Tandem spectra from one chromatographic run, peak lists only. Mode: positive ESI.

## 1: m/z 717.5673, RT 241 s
mass/charge;height
187.1436;100
189.2220;21
209.2267;24
215.1385;19
225.2563;31
227.1815;44
295.1303;24
325.1566;19
327.2438;24
339.2912;20
403.4657;25
407.4510;19
431.2569;25
457.6767;21
469.5668;32
497.4311;37
499.4770;39
525.3063;41
531.5090;92
543.7107;39
565.4835;22
567.6420;47
579.6057;27
593.5851;34
607.7013;37
623.7644;39
634.9059;20
699.8082;88

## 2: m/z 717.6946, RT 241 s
mass/charge;height
187.1762;61
217.2635;16
225.1421;37
227.1293;55
228.2084;15
317.3070;100
318.3203;21
319.2632;17
339.2798;20
359.2783;66
360.3702;14
455.5232;16
457.4475;17
499.5058;19
523.3327;16
525.4975;14
531.5742;31
565.6027;16
591.5692;22
593.5828;16
605.4505;16
607.6436;18
621.6989;15
633.5931;19
634.6355;20
635.5253;33
699.7098;30
715.6795;72

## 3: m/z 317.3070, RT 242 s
mass/charge;height
67.0641;5
211.9124;17
225.1120;9
237.2601;100
238.3020;16

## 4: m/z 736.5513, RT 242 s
mass/charge;height
177.1859;5
187.1208;20
227.2141;13
253.0809;4
255.2239;5
275.2551;12
363.3915;4
389.4596;4
431.4922;9
443.3984;79
444.4349;22
445.5283;5
457.4575;4
497.4798;4
499.3804;7
525.4528;5
531.5543;12
532.5438;5
533.5002;4
567.5761;10
568.5734;5
625.6564;4
635.5301;7
699.7495;6
717.6087;100
718.6208;59
719.6684;46
720.6469;7

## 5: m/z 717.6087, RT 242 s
mass/charge;height
187.0644;100
213.1280;16
215.2194;15
227.2183;59
255.2707;18
431.4076;14
457.4111;21
497.5426;14
499.5650;17
500.7453;22
523.5728;13
525.4556;14
531.5490;55
532.6445;17
539.4565;18
553.5882;15
567.5652;35
568.5865;14
579.5367;14
593.5088;23
595.6536;21
607.4788;15
621.6199;21
635.6679;39
647.6829;14
648.6030;16
699.8355;53
700.6959;23

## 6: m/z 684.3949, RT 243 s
mass/charge;height
221.1853;3
307.3142;7
341.1714;17
342.1334;4
355.1545;20
356.1996;5
358.8401;6
383.4017;10
384.3748;3
411.4442;6
429.1383;100
430.1322;32
431.1240;3
439.4765;6
445.0846;2
495.5024;2
523.6724;2
551.7106;2
577.6035;2
579.7149;2
665.5122;17
666.7307;8
667.5756;15
668.6016;3

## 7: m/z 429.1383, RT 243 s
mass/charge;height
341.0382;100
342.1136;20
358.8376;38
359.8962;10

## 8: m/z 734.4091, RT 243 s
mass/charge;height
187.0850;15
227.1434;11
253.1989;4
271.3396;3
309.2526;14
310.2111;4
311.2744;11
312.3595;8
313.3873;4
363.2744;4
431.4207;5
443.3735;47
457.4768;3
499.5751;5
525.6257;4
531.6509;9
567.4868;6
581.5096;3
593.5532;4
623.7278;9
624.8610;5
625.8947;4
635.5860;8
699.6656;5
714.6308;6
715.6815;5
717.6282;100
718.6688;10

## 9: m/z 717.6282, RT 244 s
mass/charge;height
177.1711;16
187.1509;100
227.2112;49
323.3020;26
341.2704;14
361.3231;18
431.2736;23
457.3514;16
471.3156;17
495.5827;13
499.5216;21
509.3811;13
525.4608;31
531.5477;79
539.3918;33
543.6744;13
553.6087;15
565.6078;15
567.6082;25
579.5662;15
593.5889;30
621.7197;22
633.5653;17
635.5213;31
647.5580;16
661.5167;18
699.6873;90
715.7653;22

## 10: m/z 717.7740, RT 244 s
mass/charge;height
187.1704;61
201.1967;18
225.1781;46
227.1669;58
271.3406;19
279.2101;24
297.3591;33
317.2146;100
318.3007;33
319.2570;21
359.3358;78
360.3706;19
395.4332;16
457.4835;16
497.5186;19
511.4146;21
523.4766;22
531.6642;33
565.5503;24
567.5134;16
579.5513;18
591.5720;28
593.6086;20
633.4796;27
635.5184;31
636.6275;17
699.6881;25
715.6926;82

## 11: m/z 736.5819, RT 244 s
mass/charge;height
177.2185;4
187.1321;21
227.1912;14
253.2717;5
267.2174;4
275.2817;9
323.2601;4
363.2795;4
431.5280;8
443.3960;65
444.4274;15
445.4647;4
457.4376;5
499.4370;8
500.4526;4
525.5236;5
531.6737;11
533.7132;4
567.5756;9
568.5095;4
593.5052;4
625.7458;6
635.6409;6
699.6241;5
717.5945;100
718.6375;57
719.6098;43
733.7466;5

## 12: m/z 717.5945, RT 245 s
mass/charge;height
187.1695;100
227.2161;65
253.2572;11
265.2255;12
271.2796;15
431.3237;28
435.4825;12
447.4867;14
471.4883;13
497.4538;16
499.5258;18
511.4113;14
525.5519;26
527.5172;17
531.6764;69
532.6323;21
554.6927;17
567.5359;26
579.5295;12
593.7017;28
607.5376;42
608.6595;12
619.7496;12
621.4289;19
635.4501;30
636.7689;14
699.8923;52
700.8178;15

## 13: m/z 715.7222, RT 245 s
mass/charge;height
187.0721;23
225.0741;33
227.1030;36
253.0774;13
279.2151;19
297.3214;39
317.2224;100
318.3439;21
319.2766;14
321.3988;12
339.2982;16
359.2646;68
395.4384;14
495.3784;14
497.4548;15
523.4306;14
529.5455;21
541.5656;16
565.5203;24
577.5193;15
579.6237;25
591.5294;22
605.5650;16
633.6680;24
635.6645;14
659.6105;15
697.7001;34
698.7486;15

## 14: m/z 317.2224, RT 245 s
mass/charge;height
209.2223;7
211.2011;10
235.0409;23
237.2231;100
263.1332;16
286.1547;24
291.2762;2
299.2591;18

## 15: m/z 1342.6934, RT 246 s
mass/charge;height
495.4509;7
551.4921;9
607.4697;17
663.5771;96
680.2510;18
1325.5767;100

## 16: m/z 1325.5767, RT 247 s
mass/charge;height
439.3939;7
495.3160;27
551.4255;21
607.4028;32
663.5225;100

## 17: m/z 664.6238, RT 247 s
mass/charge;height
551.5496;22
552.4651;6
607.4040;100
608.4614;46
609.5163;9

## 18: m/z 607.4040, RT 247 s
mass/charge;height
495.3587;13
496.4149;5
551.4898;100
552.4238;34

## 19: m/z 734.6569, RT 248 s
mass/charge;height
187.1279;16
227.1434;12
245.2211;3
253.2719;3
267.2407;3
309.2170;16
310.2153;7
311.2701;9
312.3727;6
363.3774;4
389.3677;3
431.3226;7
443.3216;20
457.4823;3
499.4557;8
525.5189;4
531.5532;8
532.6769;3
567.5178;7
623.7048;8
635.5562;7
699.6096;6
714.6636;4
715.7119;8
717.6266;100
718.7193;28
731.7918;9
732.8039;11

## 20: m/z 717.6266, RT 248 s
mass/charge;height
187.1906;100
199.2236;19
227.1960;84
271.3217;19
281.2294;17
285.3548;25
297.3139;14
337.3126;17
363.1921;16
407.4849;14
431.3295;18
475.7480;15
499.4349;21
525.5566;23
529.5473;18
531.6833;60
539.4492;29
567.4909;27
579.6566;21
581.6436;28
593.6248;26
607.6177;24
621.4988;25
635.5930;50
661.5704;33
697.8044;28
699.8325;75
715.7220;42

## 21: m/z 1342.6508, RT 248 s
mass/charge;height
495.5068;6
551.4846;10
607.5024;16
663.5219;100
680.3664;19
1325.6178;97

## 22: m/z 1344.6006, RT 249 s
mass/charge;height
495.4520;5
551.4247;9
607.4633;16
608.5258;4
663.5134;100
664.4825;29
680.2970;25
681.3775;6
1325.6816;81
1326.6598;56

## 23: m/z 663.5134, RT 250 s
mass/charge;height
551.4390;17
552.4020;4
607.4328;100
608.5356;24

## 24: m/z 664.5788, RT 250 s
mass/charge;height
551.4839;18
552.4421;8
607.4438;100
608.4139;45
609.4941;9

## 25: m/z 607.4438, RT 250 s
mass/charge;height
495.4080;14
496.3710;5
551.4212;100
552.3637;36

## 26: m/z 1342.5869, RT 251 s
mass/charge;height
495.3231;7
551.4706;10
607.5008;16
663.6180;100
680.2281;21
1324.9679;7
1325.6160;94

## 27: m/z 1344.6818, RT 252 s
mass/charge;height
495.3572;6
551.4221;9
607.5068;18
608.5309;4
663.5378;100
664.4966;29
680.3528;24
681.4573;7
1325.6449;83
1326.6703;57

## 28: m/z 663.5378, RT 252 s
mass/charge;height
551.4700;21
552.4194;4
607.3856;100
608.3777;27

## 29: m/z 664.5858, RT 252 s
mass/charge;height
551.4586;19
552.4444;7
607.4544;100
608.5237;44
609.6095;8

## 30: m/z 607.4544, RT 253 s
mass/charge;height
495.3665;15
496.4492;5
551.4554;100
552.3945;38

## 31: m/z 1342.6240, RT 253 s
mass/charge;height
495.3633;8
551.4904;8
607.5241;16
663.5209;94
679.4964;2
680.2573;17
1325.5741;100

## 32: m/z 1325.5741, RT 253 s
mass/charge;height
439.4215;4
495.3586;24
551.4276;24
607.3805;38
663.6435;100

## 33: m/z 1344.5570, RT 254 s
mass/charge;height
495.3259;6
551.4864;9
552.5401;2
607.4222;15
608.5607;4
663.5587;100
664.5682;27
679.6680;2
680.3782;24
681.4169;4
1325.6101;82
1326.5994;48

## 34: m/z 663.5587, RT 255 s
mass/charge;height
551.5026;20
552.5502;4
607.4586;100
608.4725;24

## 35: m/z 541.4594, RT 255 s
mass/charge;height
135.1734;3
139.0511;3
153.1268;4
161.1059;3
165.0888;2
169.1466;5
175.1381;2
179.1621;3
183.1963;3
207.1406;3
219.0836;4
281.3385;7
291.3163;2
295.2737;19
309.3233;13
323.2226;3
359.3712;32
360.3928;11
373.3873;100
374.4259;21
387.3330;99
388.4666;28
401.3807;34
402.3927;5
539.5955;25

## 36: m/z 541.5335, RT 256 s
mass/charge;height
133.0466;2
141.0496;2
161.1836;2
169.0754;2
183.1441;2
193.1408;2
219.0662;3
244.9392;2
281.2823;4
295.1875;12
296.2716;3
309.2979;6
310.3811;2
323.2726;2
359.3065;23
360.3480;4
373.2398;56
374.2585;15
387.2227;65
388.2815;14
401.3711;21
402.3330;6
427.3130;2
467.5321;2
500.5633;1
539.5241;22
541.5327;100

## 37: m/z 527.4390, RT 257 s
mass/charge;height
147.1317;2
183.1155;5
219.1490;3
281.2296;8
295.2588;14
296.2594;2
309.3025;4
359.3188;37
360.3292;5
373.3715;100
374.3754;22
387.3112;36
388.3561;10
525.5714;12

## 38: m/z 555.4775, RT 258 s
mass/charge;height
147.1939;4
149.1552;4
165.0496;3
183.0176;4
219.0824;9
245.1937;8
295.2512;15
296.1898;4
309.3130;13
323.1550;9
371.3042;4
373.2814;86
374.2635;21
387.2811;100
388.2600;19
401.3330;86
402.2425;16
441.2115;5
455.5415;4
457.5184;5
471.5018;4
472.5076;4
499.2984;5
517.6706;4
527.5113;5
535.5214;8
536.6183;6
553.4321;61

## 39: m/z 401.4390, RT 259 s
mass/charge;height
85.1145;33
99.1201;7
121.0882;100
137.1095;12

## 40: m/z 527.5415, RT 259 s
mass/charge;height
105.1153;4
147.1768;3
169.0981;4
189.1034;2
219.0554;4
245.1282;2
281.1496;8
295.1320;18
296.2172;5
309.3152;4
359.2299;37
360.3075;10
373.3213;100
374.3499;20
387.2462;38
388.3079;11
471.3947;4
485.5326;2
507.4688;2
525.5027;36

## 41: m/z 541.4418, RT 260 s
mass/charge;height
133.0776;3
169.2036;4
181.1388;2
183.1567;3
189.1494;3
193.2100;2
219.1668;6
245.1429;3
273.2160;3
277.1413;2
281.2461;7
295.3398;17
323.3470;3
359.3586;30
360.3475;8
373.3255;100
374.4236;16
387.3233;85
388.3660;24
401.4594;23
402.3104;8
441.4261;4
455.3275;3
467.3783;5
471.5305;4
499.5327;5
512.5020;2
539.6102;39

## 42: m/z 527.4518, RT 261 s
mass/charge;height
119.1529;3
152.9753;2
161.0495;2
169.1524;3
219.1390;5
245.1879;4
281.2046;8
295.2613;19
296.2499;4
309.3167;5
359.3558;41
360.3289;10
373.3084;100
387.3147;39
388.4256;9
429.4106;2
441.4172;2
471.3446;3
485.5521;4
525.4835;27

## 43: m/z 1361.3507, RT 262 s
mass/charge;height
422.5123;32
424.4478;26
465.3571;32
598.7725;28
612.4584;38
656.4946;32
670.6880;43
786.6268;38
830.7335;81
888.9564;28
946.8355;44
947.6755;32
1005.0831;34
1022.7839;25
1062.9374;39
1063.9739;29
1080.5543;27
1081.6776;50
1121.8059;28
1178.9531;29
1196.9525;36
1237.0540;100
1255.9540;40
1294.6239;29
1295.7159;61
1312.9789;52
1358.7836;83
1361.3519;68

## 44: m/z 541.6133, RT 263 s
mass/charge;height
147.1189;3
149.0567;3
153.0824;3
183.1008;3
207.1163;4
219.2370;6
245.0292;5
259.2739;5
273.2238;6
281.1819;11
295.2715;14
296.2719;3
301.2686;3
309.2937;14
359.2704;30
360.3455;10
373.2909;100
374.3917;21
385.3977;3
387.3405;84
388.4056;19
401.3594;35
402.4141;6
443.4127;5
467.3781;6
471.4089;3
522.3445;3
539.4863;59

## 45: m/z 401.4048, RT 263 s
mass/charge;height
83.0341;5
100.0376;3
121.1201;100
127.1513;3

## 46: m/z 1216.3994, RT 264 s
mass/charge;height
347.2786;17
543.5398;18
551.5662;38
552.7417;21
559.4451;41
560.7269;26
581.0993;20
596.4682;17
598.6030;17
619.0905;16
619.8596;40
647.7026;27
675.8077;46
677.8553;28
699.6348;25
701.0060;19
717.7479;21
844.7231;19
888.7220;18
1005.6968;16
1022.6357;26
1120.8652;34
1138.9397;16
1139.8579;16
1179.6989;20
1196.4109;26
1197.1750;16
1214.1919;100

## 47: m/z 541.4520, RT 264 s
mass/charge;height
149.0189;4
175.1859;4
183.1842;3
219.1572;7
245.2148;5
259.1532;5
281.1350;4
295.2559;16
296.1791;4
309.3535;13
323.2605;4
359.2884;32
373.3133;100
387.3412;95
388.4039;18
401.4676;36
402.4742;4
415.4779;3
427.5042;5
443.5384;6
455.3955;4
467.3741;5
471.4448;4
485.5612;5
499.4464;5
521.4776;7
523.5036;6
539.5449;59

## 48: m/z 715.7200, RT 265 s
mass/charge;height
187.1089;62
225.1747;100
227.1365;82
253.1502;24
265.2191;30
307.3523;23
317.2498;43
359.1626;26
389.4705;21
441.4182;24
455.4215;21
469.3856;21
497.5446;27
511.4900;20
523.3918;39
529.5060;60
541.4737;49
551.6009;24
565.5758;54
577.5706;21
579.5849;33
591.5469;38
605.6508;27
633.5903;57
659.5010;22
697.6374;47
698.7197;22
713.7215;70

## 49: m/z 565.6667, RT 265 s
mass/charge;height
283.3344;11
310.3361;100
545.5111;8
546.6024;6
547.6074;50
548.6246;20
549.7291;5
563.6049;8

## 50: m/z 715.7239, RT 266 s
mass/charge;height
187.1109;60
211.1949;23
225.1134;100
227.2060;96
239.1852;23
257.2614;25
265.2562;40
307.3528;23
317.2585;46
359.2484;34
455.4745;30
469.5540;22
497.5015;24
509.7028;26
511.4753;27
523.4794;37
529.6964;78
541.5677;46
551.6005;22
565.5590;42
591.4453;46
633.6343;43
634.5522;22
645.6415;24
646.7213;25
696.9733;25
697.6891;37
713.6935;84

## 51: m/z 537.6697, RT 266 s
mass/charge;height
218.2567;3
219.2139;4
253.2965;16
299.3078;100
300.3725;14
341.4079;7
479.4882;9
517.5574;11
518.7993;9
519.6690;45
520.6758;17
521.5761;11
535.4669;9

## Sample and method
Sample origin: Halococcoides cellulosivorans
Mass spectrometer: LTQ XL
Material: archaeal biomass lipid extract
Setting: hypersaline lake isolate
Title: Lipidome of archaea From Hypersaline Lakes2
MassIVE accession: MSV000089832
